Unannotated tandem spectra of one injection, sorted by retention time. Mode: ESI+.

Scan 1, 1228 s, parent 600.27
256.7704, int 29
301.1070, int 24
414.8674, int 84
495.0392, int 24
538.7960, int 31
554.0469, int 39
555.3217, int 247
556.3799, int 44
581.3380, int 77
582.3448, int 355
582.9475, int 999

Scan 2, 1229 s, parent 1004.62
679.2909, int 210
755.0503, int 260
757.4125, int 294
758.2787, int 311
806.7649, int 217
829.2903, int 258
847.5713, int 338
933.1296, int 354
935.9642, int 320
959.7349, int 559
967.7904, int 999
969.8995, int 222
985.0903, int 308
986.6541, int 350

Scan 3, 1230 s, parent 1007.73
430.2862, int 388
441.4182, int 638
635.1650, int 726
676.6328, int 479
796.0314, int 336
871.2299, int 405
901.1732, int 346
968.8171, int 635
969.8336, int 999
971.1896, int 712
971.8051, int 471
975.0334, int 403
987.6252, int 378
989.2273, int 553

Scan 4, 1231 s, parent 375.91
179.1232, int 171
202.8847, int 312
268.0964, int 225
279.1426, int 222
305.1072, int 185
316.2720, int 460
333.3519, int 175
338.9363, int 160
348.4078, int 229
357.3477, int 172
359.6960, int 317
360.3249, int 999
361.2348, int 981
373.1964, int 328

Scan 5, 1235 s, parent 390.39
151.1515, int 194
169.0089, int 97
184.1357, int 135
243.0641, int 142
286.3581, int 124
293.1623, int 339
300.1340, int 117
310.2205, int 141
311.3253, int 98
354.3458, int 97
364.3075, int 187
372.2841, int 265
374.8663, int 999
376.3186, int 693

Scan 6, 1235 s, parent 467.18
186.1871, int 184
285.8054, int 301
416.1953, int 209
424.2723, int 248
431.4289, int 224
437.2488, int 188
438.1043, int 168
439.2966, int 638
448.6602, int 811
449.9791, int 436
451.4637, int 999
452.3392, int 675
453.2979, int 314
465.4089, int 407

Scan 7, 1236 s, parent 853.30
379.2933, int 90
497.3606, int 80
594.7541, int 90
597.3326, int 142
614.8427, int 85
625.4810, int 365
626.2681, int 999
627.3765, int 292
734.1125, int 105
746.5647, int 75
778.8741, int 108
817.0065, int 190
817.7203, int 153
835.3198, int 312

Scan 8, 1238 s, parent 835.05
361.2443, int 95
497.2430, int 177
507.2122, int 94
578.5645, int 287
579.4183, int 435
596.8771, int 508
609.1657, int 999
659.0903, int 358
662.5920, int 89
796.1472, int 152
799.0353, int 147
800.0188, int 89
816.2319, int 222
817.3107, int 162

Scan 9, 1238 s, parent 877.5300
374.1971, int 73
487.3638, int 74
488.3629, int 22
526.4297, int 30
582.6085, int 24
583.3770, int 155
584.3409, int 999
585.3774, int 173
619.1329, int 23
620.1257, int 42
722.4169, int 26
841.2648, int 23
858.0730, int 25
859.2271, int 45

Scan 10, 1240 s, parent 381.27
191.2189, int 495
225.2858, int 722
235.1600, int 493
253.0160, int 427
267.2708, int 878
268.1720, int 873
284.2947, int 722
309.2753, int 466
311.2744, int 794
331.6819, int 657
340.7640, int 419
354.2272, int 629
363.0767, int 999
366.0650, int 394

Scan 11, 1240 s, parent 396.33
116.0429, int 68
134.0964, int 298
222.8711, int 78
321.2521, int 57
377.6727, int 101
378.3072, int 999

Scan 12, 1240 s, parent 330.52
102.0678, int 36
106.1172, int 151
174.0415, int 27
188.1450, int 34
284.1081, int 30
286.2823, int 84
292.0908, int 75
294.0872, int 68
312.3752, int 999

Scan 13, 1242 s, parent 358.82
314.3379, int 81
340.3289, int 999
341.4196, int 163
343.1999, int 23

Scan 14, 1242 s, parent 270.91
88.1026, int 120
94.8693, int 207
147.0794, int 279
155.0848, int 509
162.9052, int 140
169.0437, int 150
199.0638, int 131
201.1934, int 339
203.1171, int 999
228.0712, int 250
234.2184, int 120
251.2322, int 106
255.2439, int 149
256.2189, int 219

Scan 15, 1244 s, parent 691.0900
536.2056, int 101
565.2496, int 136
577.1218, int 128
609.0600, int 299
610.2168, int 101
617.4418, int 175
618.1935, int 155
631.1072, int 172
644.0463, int 182
645.0880, int 387
646.2917, int 706
647.2462, int 999
658.0200, int 100
659.0483, int 89

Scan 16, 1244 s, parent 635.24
499.3145, int 63
531.2136, int 48
533.1687, int 358
557.1972, int 104
561.2667, int 59
572.7330, int 53
575.1480, int 166
576.1454, int 78
590.6281, int 63
591.3241, int 176
603.1478, int 247
607.2080, int 127
617.1259, int 999
618.3606, int 56

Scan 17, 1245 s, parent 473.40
429.2511, int 591
430.5248, int 495
444.7705, int 521
446.4136, int 987
455.0287, int 999
458.2534, int 823
459.1621, int 460

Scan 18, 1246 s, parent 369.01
256.1506, int 212
261.0585, int 206
294.1618, int 302
295.1219, int 450
309.0564, int 999
324.0558, int 162
327.1103, int 463
330.1542, int 458
332.0190, int 437
333.1488, int 223
350.2846, int 270
351.2986, int 183
353.9947, int 142
367.0201, int 431

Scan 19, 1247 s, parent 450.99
393.3239, int 131
406.7621, int 292
408.3097, int 199
415.3977, int 181
421.0870, int 183
422.2709, int 695
423.2616, int 382
428.3431, int 137
433.2162, int 184
435.2921, int 884
436.1368, int 999
437.0112, int 145
442.0969, int 503
448.1139, int 173

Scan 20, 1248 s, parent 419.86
293.2881, int 241
361.9503, int 123
375.1110, int 148
383.4607, int 123
385.1136, int 143
386.7726, int 109
391.1827, int 462
392.1950, int 243
400.9288, int 440
401.7126, int 227
403.3882, int 297
404.2857, int 447
405.3356, int 569
417.8979, int 999

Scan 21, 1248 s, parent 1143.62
380.1310, int 184
763.5576, int 284
863.5519, int 343
917.4364, int 260
927.0785, int 389
934.9991, int 163
954.4524, int 535
997.7913, int 999
1040.7015, int 198
1082.5844, int 166
1105.1237, int 242
1107.3553, int 339
1123.4218, int 187
1125.6232, int 211

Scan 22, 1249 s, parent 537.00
380.6898, int 188
475.4078, int 265
476.1981, int 272
476.8770, int 283
480.9726, int 190
493.0316, int 445
501.0880, int 854
507.2982, int 194
508.2425, int 297
509.2280, int 777
517.6990, int 170
519.2864, int 999
521.4622, int 200
522.2490, int 257

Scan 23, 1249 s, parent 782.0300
345.3850, int 365
443.6552, int 268
525.2346, int 428
534.3807, int 332
571.2983, int 359
646.0134, int 307
673.4120, int 575
694.4327, int 267
723.2562, int 396
744.9557, int 672
746.5205, int 270
748.9193, int 999
763.2391, int 967
764.3373, int 506

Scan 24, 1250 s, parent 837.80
363.1417, int 432
496.7851, int 138
497.4528, int 596
498.2822, int 183
580.4219, int 132
581.1339, int 280
611.1891, int 633
623.1034, int 231
693.1556, int 423
694.0963, int 140
783.0192, int 730
793.5969, int 140
800.9835, int 999
818.8278, int 281

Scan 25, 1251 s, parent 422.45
158.1045, int 526
159.0100, int 398
172.1657, int 999
173.0860, int 169
186.1396, int 105
214.2395, int 362
244.1528, int 567
298.1721, int 165
325.8591, int 122
341.1492, int 225
404.4789, int 634
407.1820, int 118
408.1202, int 131
420.2511, int 207

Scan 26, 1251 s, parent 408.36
198.8665, int 308
215.9933, int 146
239.8139, int 170
294.9915, int 166
310.2228, int 121
321.2265, int 148
359.6679, int 136
380.1497, int 205
381.2286, int 169
382.3668, int 155
389.6637, int 285
393.0786, int 120
393.8220, int 169
406.8473, int 999

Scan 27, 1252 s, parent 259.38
95.1286, int 109
147.0576, int 102
159.1786, int 378
163.1660, int 110
171.1660, int 449
175.1796, int 999
189.1847, int 163
199.0706, int 180
201.2264, int 258
203.1267, int 239
214.9581, int 156
217.1161, int 111
241.0722, int 850
244.7943, int 102

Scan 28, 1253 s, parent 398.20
132.1180, int 124
133.0613, int 88
134.0343, int 135
139.0844, int 75
171.1702, int 128
178.1259, int 104
213.1438, int 122
247.1830, int 116
313.2632, int 175
314.2337, int 356
364.6621, int 283
366.3173, int 999
379.3428, int 109
395.9961, int 77

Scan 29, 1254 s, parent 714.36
434.9570, int 999
436.2407, int 238
497.0404, int 202
541.1483, int 288
559.1470, int 219
586.1617, int 168
634.5837, int 158
655.2325, int 510
677.3292, int 200
678.1641, int 169
681.5759, int 158
682.4103, int 179
683.3289, int 151
695.2152, int 655

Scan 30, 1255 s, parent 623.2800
496.8809, int 41
545.1090, int 109
563.0486, int 24
572.4930, int 26
573.1465, int 145
577.2231, int 26
590.9296, int 21
604.3610, int 132
605.0624, int 999

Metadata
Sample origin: Hyalidium penicilliforme
Acquired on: LTQ Advantage Max spectrometer
Study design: Cyanobacterial strains identified as Hyalidium penicilliforme were profiled by mass spectrometry, apparently for molecular networking.
Method: LTQ Advantage Max
Study: Cyanobacteria, Hyalidium penicilliforme
Accession: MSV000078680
